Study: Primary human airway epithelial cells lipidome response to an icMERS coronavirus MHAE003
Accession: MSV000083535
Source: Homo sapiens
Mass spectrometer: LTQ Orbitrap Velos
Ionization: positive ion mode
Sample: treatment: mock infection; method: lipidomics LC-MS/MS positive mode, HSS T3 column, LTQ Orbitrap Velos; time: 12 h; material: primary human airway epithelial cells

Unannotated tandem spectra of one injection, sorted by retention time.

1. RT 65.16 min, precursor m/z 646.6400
main peaks [>15%] | 616.8997; 627.9025; 628.8799
other peaks [<15%] | 615.9001; 629.8638

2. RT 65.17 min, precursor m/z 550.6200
main peaks [>15%] | 531.7098; 532.7510; 533.7495
other peaks [<15%] | 301.2514; 452.6584; 518.7490

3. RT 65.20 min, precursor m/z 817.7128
main peaks [>15%] | 184.1648; 185.1483; 633.7845; 800.9419

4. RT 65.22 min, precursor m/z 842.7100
main peaks [>15%] | 184.1275; 657.8463; 701.8898; 825.0374
other peaks [<15%] | 185.1160; 729.8793; 730.9623; 782.8713; 783.8958; 785.0421; 811.0509; 824.1615

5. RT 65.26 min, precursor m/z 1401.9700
main peaks [>15%] | 547.6841; 601.8502; 605.9369; 706.1125; 742.0481; 790.9242; 799.0402; 809.0267; 821.7970; 825.7140; 826.8215; 827.8402; 853.7563; 867.8822; 905.7695; 1110.2479; 1159.6439; 1162.0382; 1289.9207; 1297.3982; 1314.7668; 1349.7407; 1370.6162; 1383.7803; 1384.7113
other peaks [<15%] | 733.5041; 787.9397; 789.0386; 797.1069; 880.0248; 904.2928; 1078.2971; 1116.4894; 1146.4573; 1222.4507; 1290.5273

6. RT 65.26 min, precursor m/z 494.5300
main peaks [>15%] | 476.7214

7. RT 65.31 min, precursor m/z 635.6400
main peaks [>15%] | 123.1148; 164.9547; 264.2861; 313.1351; 366.3369; 397.7417; 430.5094; 452.5114; 579.5144; 584.8077

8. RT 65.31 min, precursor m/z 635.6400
main peaks [>15%] | 579.6776; 617.8373; 618.9256
other peaks [<15%] | 350.7515; 352.4156; 369.6983; 379.6594; 477.7173; 487.3133; 533.7290; 541.7733; 557.7516; 559.8325; 561.8566; 563.8638; 565.7081; 575.6896; 577.5842; 578.7288; 589.9271; 599.7331; 601.9069; 603.3324; 604.0560; 605.9072; 607.8619; 616.8809

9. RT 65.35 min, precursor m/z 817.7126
main peaks [>15%] | 184.1780; 799.9701
other peaks [<15%] | 185.1510; 632.7864; 676.8436

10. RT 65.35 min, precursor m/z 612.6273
main peaks [>15%] | 355.2883; 356.3273; 357.2896; 547.8223; 559.8116; 593.9138; 594.8519; 595.8369
other peaks [<15%] | 373.3618; 394.7291; 412.7389; 426.6674; 442.6999; 454.6907; 468.8123; 491.0775; 496.8960; 505.7614; 510.7628; 524.8854; 527.8532; 529.8821; 540.7549; 541.8782; 552.8571; 554.8819; 555.8881; 556.8372; 563.9075; 566.8156; 568.9233; 576.8412; 577.8093; 579.0888; 580.8542; 584.8867

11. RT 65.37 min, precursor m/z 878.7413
main peaks [>15%] | 184.0730; 510.5600
other peaks [<15%] | 370.4050; 696.6517

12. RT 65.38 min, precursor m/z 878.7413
main peaks [>15%] | 510.7379; 862.1268
other peaks [<15%] | 511.7010; 597.8154; 767.9570; 820.0621; 820.9703; 821.9050; 823.9395; 829.0647; 843.7090; 845.0876; 861.2201; 862.9010

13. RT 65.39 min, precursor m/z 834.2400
main peaks [>15%] | 149.0446; 167.0553; 221.0839; 225.0426; 239.0946; 281.0509; 285.0093; 299.0613; 300.0617; 301.0584; 355.0694; 356.0701; 357.0672; 359.0283; 361.0256; 415.0360; 417.0341
other peaks [<15%] | 151.0412; 184.0733; 222.0847; 223.0802; 240.0949; 241.0916; 282.0511; 283.0479; 286.0090; 287.0063; 341.0174; 342.0169; 343.0161; 344.9755; 346.9734; 360.0282; 402.9816; 416.0363; 420.9926

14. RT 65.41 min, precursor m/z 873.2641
main peaks [>15%] | 184.2038; 687.9542; 855.0964; 856.1118
other peaks [<15%] | 185.2180; 605.8719; 617.7659; 688.8796; 761.0138; 813.0271; 814.1315; 815.0933; 816.0908; 818.0233; 837.3306; 844.5854

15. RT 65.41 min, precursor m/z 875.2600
main peaks [>15%] | 601.9041; 689.9497; 815.0791; 816.1608; 818.1014; 831.1425; 840.1973; 857.1654; 858.1294
other peaks [<15%] | 399.4582; 491.7663; 496.7823; 571.0147; 575.6769; 576.9525; 577.9652; 595.9098; 608.6831; 629.7815; 648.9308; 668.9416; 687.9576; 688.9867; 690.9440; 700.9414; 717.1799; 750.9991; 763.0507; 771.8553; 788.0389; 816.8285; 820.0536; 830.1132; 839.1912; 841.9955; 843.1140

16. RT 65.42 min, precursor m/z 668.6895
main peaks [>15%] | 482.6582; 650.9160
other peaks [<15%] | 408.6998; 436.6556; 496.6850; 510.6899; 524.7793; 594.8412; 608.8474; 622.8541; 632.8654; 634.8941; 650.0856

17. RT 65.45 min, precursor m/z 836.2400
main peaks [>15%] | 149.0446; 151.0415; 167.0551; 221.0838; 222.0839; 223.0802; 225.0426; 227.0383; 239.0941; 240.0955; 241.0912; 281.0511; 283.0482; 285.0080; 287.0053; 299.0611; 300.0611; 301.0584; 355.0694; 356.0699; 357.0670; 358.0677; 359.0594; 361.0255; 417.0334
other peaks [<15%] | 150.0438; 164.0080; 226.0412; 282.0512; 286.0094; 302.0594; 343.0139; 346.9726; 360.0272; 362.0232; 418.0340

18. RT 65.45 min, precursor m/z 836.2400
main peaks [>15%] | 283.1901; 355.2440; 356.2446; 357.2668; 358.2573; 359.2795; 431.2953; 505.3030; 819.2765
other peaks [<15%] | 267.2189; 268.1825; 269.1374; 281.2162; 282.1848; 284.3345; 341.2014; 343.1978; 429.3415; 430.3774; 432.3187; 433.3596; 503.3393; 504.3451; 506.2848; 507.3150; 579.3657; 580.4812; 581.4601; 735.0366; 776.9622; 777.9359; 779.9493; 793.0128; 818.2288

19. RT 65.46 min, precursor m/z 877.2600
main peaks [>15%] | 575.8344; 602.7680; 818.2396; 818.9995; 859.1906; 860.1040
other peaks [<15%] | 246.2055; 489.8192; 570.8196; 595.6356; 603.7284; 606.9220; 608.0131; 621.8033; 630.0792; 661.0193; 666.0061; 697.1095; 725.1495; 735.9064; 754.8979; 763.0286; 783.0175; 796.1567; 800.9724; 804.1321; 817.2917; 823.8218; 826.8956; 830.1069; 833.9824; 834.9592; 841.9761; 845.2209; 846.3585; 868.3489

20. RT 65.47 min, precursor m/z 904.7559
main peaks [>15%] | 575.8031; 605.7198; 631.8635; 847.0131; 852.0349; 853.9824; 870.0327; 886.0635; 887.1042; 888.0681
other peaks [<15%] | 517.5947; 549.7306; 573.7860; 576.8479; 577.8383; 585.6616; 587.7808; 589.7806; 600.9780; 603.8049; 613.7823; 615.7876; 633.6765; 634.9352; 719.7015; 755.9752; 818.0593; 824.0956; 826.0089; 842.0887; 845.1779; 845.9902; 860.2374; 869.1714; 871.0603; 873.1038

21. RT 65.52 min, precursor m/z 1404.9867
main peaks [>15%] | 439.4288; 467.1175; 655.8505; 694.8538; 749.9821; 764.8003; 774.6084; 792.8932; 793.9446; 800.8695; 804.6251; 814.8844; 828.8640; 832.6426; 846.7838; 966.9840; 970.1432; 970.9692; 982.9644; 1040.2893; 1067.1154; 1121.3129; 1202.2493; 1203.3568; 1232.1675; 1243.6738; 1292.8066; 1305.7222; 1344.7275; 1347.4139; 1370.0872; 1372.5143; 1386.5498; 1387.6106; 1388.2190; 1396.5049

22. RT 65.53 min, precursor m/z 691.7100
main peaks [>15%] | 536.7695; 633.8508; 635.7988; 672.9222; 673.9007; 674.9412
other peaks [<15%] | 497.8057; 505.8623; 506.7993; 519.6608; 521.8303; 533.8921; 549.8223; 550.7454; 569.6919; 573.8638; 577.7476; 603.8774; 617.8262; 631.9468; 633.2037; 634.8111; 636.7297; 644.1926; 644.9718; 647.1307; 655.6434; 658.0015; 658.9991; 660.9179; 662.9465; 663.8895

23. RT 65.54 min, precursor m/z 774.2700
main peaks [>15%] | 149.0447; 167.0552; 184.0731; 221.0839; 222.0845; 223.0802; 225.0427; 226.0426; 227.0386; 239.0944; 281.0509; 295.1028; 299.0613; 301.0584; 717.5374
other peaks [<15%] | 150.0435; 151.0413; 169.0520; 240.0950; 241.0912; 282.0516; 283.0477; 296.1036; 297.1010; 300.0619; 313.1132; 355.0692; 356.0685; 357.0665; 369.1217; 371.1187; 471.3001; 527.3616; 661.4724; 662.4731; 718.5344

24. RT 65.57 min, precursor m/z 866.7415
main peaks [>15%] | 496.7703; 686.9025; 806.8622; 807.8756; 849.0356
other peaks [<15%] | 208.1949; 475.5613; 497.7949; 659.9088; 681.8066; 683.9528; 705.0081; 710.8230; 711.8129; 725.9843; 754.9681; 757.8986; 768.8671; 779.7161; 808.9049; 810.9778; 832.0674; 848.3364; 850.0646

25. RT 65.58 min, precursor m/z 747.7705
main peaks [>15%] | 184.0919; 511.8100; 606.7301; 729.9672; 730.9210
other peaks [<15%] | 185.0871; 510.8916; 577.7999; 592.8553; 605.8733; 607.8289; 659.8379; 661.1085; 674.0156; 687.9364; 688.9282; 689.8097; 691.1257; 691.8862; 701.9564; 704.5049; 712.1433; 713.0558; 716.0459; 717.9084; 729.0922; 738.3041

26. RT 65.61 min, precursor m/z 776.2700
main peaks [>15%] | 149.0449; 151.0415; 167.0552; 184.0731; 221.0840; 222.0844; 223.0806; 225.0427; 226.0428; 227.0392; 239.0949; 240.0950; 241.0919; 283.0484; 295.1021; 297.1008; 299.0612; 301.0584
other peaks [<15%] | 150.0442; 169.0517; 185.0763; 224.0826; 228.0373; 281.0511; 282.0516; 296.1038; 298.1057; 299.0951; 300.0611; 302.0597; 357.0704; 371.1187; 624.6675; 652.6865; 663.4714; 719.5425

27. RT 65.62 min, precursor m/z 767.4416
main peaks [>15%] | 693.7699; 711.7809; 749.0956; 749.9327; 750.7117
other peaks [<15%] | 340.1741; 626.7817; 651.0107; 655.7955; 707.0179; 707.8350; 708.9553; 710.8615; 723.7954; 724.9336; 731.9930

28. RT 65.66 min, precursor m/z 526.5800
main peaks [>15%] | 507.8927
other peaks [<15%] | 508.8552

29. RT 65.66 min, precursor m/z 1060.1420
main peaks [>15%] | 431.3021; 459.3336; 471.3325; 524.5748; 536.5745
other peaks [<15%] | 374.0659; 472.3355; 473.3501; 499.3705; 510.5598; 525.5662; 531.8161; 550.5926; 625.7899

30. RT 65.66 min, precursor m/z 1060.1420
main peaks [>15%] | 431.4390; 524.7236; 536.7762; 1042.1523
other peaks [<15%] | 459.5180; 471.5321; 472.4318; 473.5425; 499.5889; 510.7679; 525.4768; 550.8146; 721.8901; 1028.2124

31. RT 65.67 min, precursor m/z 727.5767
main peaks [>15%] | 403.3796; 459.4422; 671.7053
other peaks [<15%] | 347.3045; 409.4593; 465.5123; 521.5829; 615.6898; 708.9301; 709.9071

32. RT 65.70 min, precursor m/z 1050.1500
main peaks [>15%] | 524.5757; 525.5793; 526.5828

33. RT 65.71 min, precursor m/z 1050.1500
main peaks [>15%] | 524.8726; 525.7738; 526.7258

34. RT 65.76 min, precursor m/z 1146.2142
main peaks [>15%] | 323.3308; 524.5764; 622.6483
other peaks [<15%] | 96.8760; 103.0682; 114.0878; 167.1036; 212.1660; 218.8096; 220.0172; 267.2671; 302.7782; 311.1739; 328.1459; 369.3457; 446.7424; 448.4613; 491.0404; 497.8700; 559.3799; 952.1090

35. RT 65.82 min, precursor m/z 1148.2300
main peaks [>15%] | 267.2668; 300.3260; 356.3886; 524.5741; 525.5803; 623.6513; 624.6633
other peaks [<15%] | 98.8969; 111.0861; 126.0760; 154.0868; 162.0138; 200.0092; 268.2723; 272.1954; 296.3295; 304.2404; 323.3321; 324.3332; 330.8368; 341.3882; 342.1277; 360.0388; 386.9630; 393.2166; 506.9810; 510.5602; 514.0560; 526.5733; 622.6564; 647.3107; 679.9338; 741.7725; 742.4562; 799.3276; 1137.3665

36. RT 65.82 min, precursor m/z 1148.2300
main peaks [>15%] | 623.9125; 624.8896
other peaks [<15%] | 524.7956; 525.7504; 622.9187

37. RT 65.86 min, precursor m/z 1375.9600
main peaks [>15%] | 277.7080; 601.7223; 675.8695; 743.6830; 772.7454; 790.7690; 800.2319; 813.9952; 825.8577; 839.3589; 853.8379; 942.1014; 971.4590; 996.1433; 1035.9839; 1060.4639; 1080.2235; 1104.3754; 1178.2961; 1188.6345; 1213.0461; 1230.5166; 1259.8156; 1339.5420; 1340.2380; 1357.6754; 1358.7651
other peaks [<15%] | 286.1672; 429.2777; 550.0576; 575.6198; 702.8856; 858.3190; 1008.1238; 1315.6064; 1325.3058

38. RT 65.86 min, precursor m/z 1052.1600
main peaks [>15%] | 524.5755; 525.5792; 526.5826; 527.5856; 528.5881

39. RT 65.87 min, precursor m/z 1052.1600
main peaks [>15%] | 524.8206; 525.8212; 526.8043; 527.7794; 528.7803

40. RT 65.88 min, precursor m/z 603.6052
main peaks [>15%] | 585.8193
other peaks [<15%] | 253.2997; 267.3247; 333.4151; 407.6546; 459.7069; 477.6760; 487.6740; 491.7231; 501.7267; 505.7071; 519.7512; 529.7351; 533.7592; 545.7926; 547.7170; 557.8061; 567.7866; 573.7767; 584.8516; 586.7471
